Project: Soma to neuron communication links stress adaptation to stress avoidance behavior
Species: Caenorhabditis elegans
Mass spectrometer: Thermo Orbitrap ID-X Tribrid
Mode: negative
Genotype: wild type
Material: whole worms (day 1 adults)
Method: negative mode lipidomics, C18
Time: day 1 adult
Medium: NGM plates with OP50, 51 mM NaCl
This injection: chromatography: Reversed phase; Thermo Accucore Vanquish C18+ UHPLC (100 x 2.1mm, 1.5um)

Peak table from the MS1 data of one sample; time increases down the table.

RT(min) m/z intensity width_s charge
19.12 371.2799 5.0e4 136 -
19.12 445.2805 4.4e4 50 -
19.15 792.6325 2.1e5 6 -
19.15 305.0230 1.4e5 123 -
19.15 648.6275 1.4e5 6 -
19.15 962.9105 1.3e5 6 1
19.15 461.2752 7.7e4 99 -
19.15 754.6554 7.3e4 9 -
19.15 317.9766 6.6e4 197 -
19.15 297.1707 6.5e4 117 -
19.15 1043.7865 6.0e4 11 -
19.15 473.2745 5.9e4 59 -
19.15 469.2287 5.7e4 38 -
19.15 929.7435 5.6e4 23 -
19.15 443.2649 5.3e4 126 -
19.15 271.0823 4.8e4 111 -
19.15 944.7621 4.5e4 24 -
19.18 964.7726 2.0e5 11 -
19.18 852.6904 1.8e5 6 1
19.18 905.7436 6.0e4 14 -
19.20 854.6631 3.1e5 11 1
19.20 746.6428 2.3e5 6 1
19.20 760.4859 1.9e5 12 2
19.23 992.7666 8.5e4 12 1
19.23 990.7879 7.8e4 11 -
19.25 735.6141 8.2e4 6 -
19.28 313.0783 3.3e5 6 -
19.28 1008.7971 1.8e5 17 1
19.28 297.0470 1.3e5 8 -
19.28 954.7514 1.1e5 9 1
19.28 947.7546 8.7e4 21 1
19.28 1042.7833 8.4e4 14 -
19.28 1020.7973 4.5e4 6 -
19.30 773.4935 2.9e5 12 2
19.30 679.5878 1.4e5 6 1
19.30 255.1600 7.3e4 90 -
19.30 941.7439 5.3e4 18 -
19.33 982.7815 2.0e5 9 1
19.33 283.2561 5.7e4 14 -
19.33 919.7596 4.6e4 9 -
19.35 728.6324 2.9e5 5 -
19.35 966.7883 1.8e5 6 1
19.35 952.7724 8.6e4 6 -
19.35 385.2228 6.5e4 128 -
19.38 1006.7830 2.7e5 8 1
19.38 814.6923 1.5e5 6 -
19.38 961.7701 8.8e4 15 1
19.40 980.7670 2.1e5 12 1
19.40 931.7597 1.7e5 8 1
19.40 369.2643 5.7e4 123 -
19.40 283.2738 4.8e4 14 -
19.43 794.6186 1.7e5 6 -
19.43 969.7729 1.4e5 9 -
19.43 298.2467 9.3e4 140 -
19.43 868.6791 9.3e4 6 -
19.43 313.2019 5.1e4 140 -
19.43 457.2077 4.7e4 69 -
19.43 355.2123 4.6e4 82 -
19.46 285.0980 7.2e4 72 -
19.46 942.7495 5.6e4 6 -
19.46 359.1345 4.8e4 67 -
19.46 1019.7865 4.7e4 14 -
19.48 978.7882 1.3e5 6 1
19.48 680.6554 1.1e5 6 -
19.48 1497.9799 7.5e4 14 1
19.48 421.2440 4.5e4 59 -
19.51 973.7703 9.7e4 15 1
19.51 917.7443 5.8e4 27 -
19.51 748.4857 4.6e4 8 -
19.51 452.1771 4.5e4 30 -
19.53 842.6631 2.6e5 6 1
19.53 595.5418 4.9e4 56 -
19.53 487.2910 4.4e4 62 -
19.56 787.6772 3.6e5 6 1
19.56 313.0783 3.0e5 6 -
19.56 760.6584 2.6e5 6 1
19.56 761.4933 1.4e5 9 2
19.56 297.0470 1.1e5 6 -
19.56 383.1708 5.0e4 93 -
19.56 920.7625 4.7e4 9 -
19.58 945.7747 1.8e5 14 1
19.58 980.8036 1.4e5 8 1
19.58 468.2813 6.0e4 96 -
19.58 270.2154 4.5e4 100 -
19.58 521.2601 4.5e4 27 -
19.61 723.6140 1.7e5 8 1
19.61 957.7741 9.9e4 18 -
19.61 954.7877 5.6e4 12 -
19.61 390.1848 4.4e4 44 -
19.63 992.8035 2.0e5 12 1
19.63 956.7656 4.4e4 18 -
19.66 1022.8131 1.3e5 8 1
19.66 775.0032 1.3e5 8 2
19.68 856.6787 4.0e5 8 1
19.68 994.7827 4.0e5 12 1
19.68 968.7661 1.3e5 9 -
19.68 987.7857 7.8e4 15 1
19.68 583.5123 7.1e4 6 -
19.68 299.2015 6.5e4 131 -
19.68 967.7591 6.5e4 14 -
19.68 273.1707 4.6e4 120 -
19.68 905.7437 4.4e4 8 -
19.71 493.4984 1.8e5 8 -
19.71 739.6572 7.2e4 9 -
19.73 975.7863 5.8e4 20 -
19.76 313.0783 3.2e5 6 -
19.76 943.7588 1.1e5 9 1
19.76 389.2911 1.0e5 113 -
19.76 1044.7978 9.2e4 6 -
19.76 283.2727 5.0e4 27 -
19.79 950.4308 3.0e5 5 -
19.79 766.6922 2.8e5 8 1
19.79 737.6296 1.6e5 6 1
19.79 417.3218 1.4e5 100 -
19.79 1020.7981 1.2e5 14 1
19.79 694.6697 8.5e4 8 -
19.79 325.2383 7.9e4 139 -
19.79 1090.8022 6.3e4 9 -
19.79 270.2518 6.0e4 65 -
19.79 415.2697 4.8e4 75 -
19.84 994.8183 1.4e5 12 1
19.84 919.7593 9.0e4 9 -
19.84 981.7745 5.5e4 14 -
19.86 980.8037 1.6e5 8 1
19.86 870.6948 9.0e4 15 1
19.86 762.5015 4.9e4 9 2
19.86 339.1810 4.7e4 46 -
19.89 958.7783 6.6e4 11 -
19.89 921.7752 5.9e4 15 -
19.89 989.8003 5.5e4 18 -
19.89 976.7886 4.5e4 30 -
19.91 313.0783 3.0e5 8 -
19.91 959.7906 2.0e5 9 1
19.91 297.0470 1.2e5 6 -
19.91 1006.8191 9.4e4 9 1
19.91 932.7631 5.5e4 11 -
19.91 1036.8268 4.5e4 17 -
19.94 996.7981 3.2e5 15 1
19.94 365.2670 1.9e5 140 -
19.94 933.7751 1.6e5 6 1
19.94 740.7040 1.4e5 11 -
19.94 971.7894 7.7e4 23 1
19.94 982.8170 7.2e4 15 1
19.96 1017.8067 9.1e4 9 -
19.96 970.7802 6.4e4 18 -
20.01 369.2827 1.2e5 87 -
20.01 297.2797 1.1e5 125 -
20.01 1008.8342 1.0e5 8 1
20.01 466.3104 9.6e4 130 -
20.01 1034.8134 6.9e4 17 -
20.04 768.7080 3.9e5 6 -
20.04 973.8062 1.7e5 9 1
20.04 947.7906 1.7e5 8 1
20.04 290.9687 1.4e5 84 -
20.04 285.2711 1.3e5 93 -
20.04 277.1807 1.2e5 170 -
20.04 283.2545 7.2e4 91 -
20.04 708.6853 5.5e4 8 -
20.06 313.0783 3.0e5 6 -
20.06 986.7076 1.4e5 5 -
20.06 537.3465 1.3e5 161 -
20.06 297.0470 1.2e5 6 -
20.06 985.8050 8.0e4 11 1
20.06 467.3027 7.5e4 80 -
20.06 701.5935 6.5e4 58 1
20.06 919.7609 5.7e4 8 -
20.09 1022.8141 2.8e5 8 1
20.09 311.1863 1.1e5 152 -
20.09 311.2954 9.6e4 99 -
20.09 309.1705 5.9e4 147 -
20.11 463.3454 5.3e4 78 -
20.14 996.8337 2.5e5 6 1
20.14 507.5143 2.1e5 6 -
20.14 961.8065 1.4e5 8 1
20.14 521.5300 7.3e4 18 1
20.14 314.0098 6.7e4 77 -
20.14 948.6921 5.3e4 12 -
20.14 451.3246 5.3e4 68 -
20.14 934.7787 4.8e4 9 -
20.17 782.7234 1.6e5 6 1
20.17 341.9656 8.0e4 87 -
20.17 391.3056 7.9e4 67 -
20.17 385.3140 7.8e4 90 -
20.19 971.7896 7.8e4 9 1
20.19 283.2741 6.6e4 35 -
20.19 974.7078 6.4e4 8 1
20.19 968.8028 4.6e4 6 -
20.22 1010.8140 2.8e5 8 1
20.22 371.2436 5.7e4 114 -
20.22 274.1376 5.0e4 100 -
20.24 995.8224 2.8e5 8 -
20.24 346.2595 1.5e5 100 -
20.24 1018.8190 1.1e5 8 1
20.24 257.2398 7.7e4 99 -
20.24 299.2590 6.6e4 151 -
20.24 988.7234 5.7e4 8 -
20.24 403.3064 4.9e4 65 -
20.24 962.7079 4.6e4 9 1
20.27 980.8033 2.3e5 8 1
20.27 775.6121 1.6e5 85 1
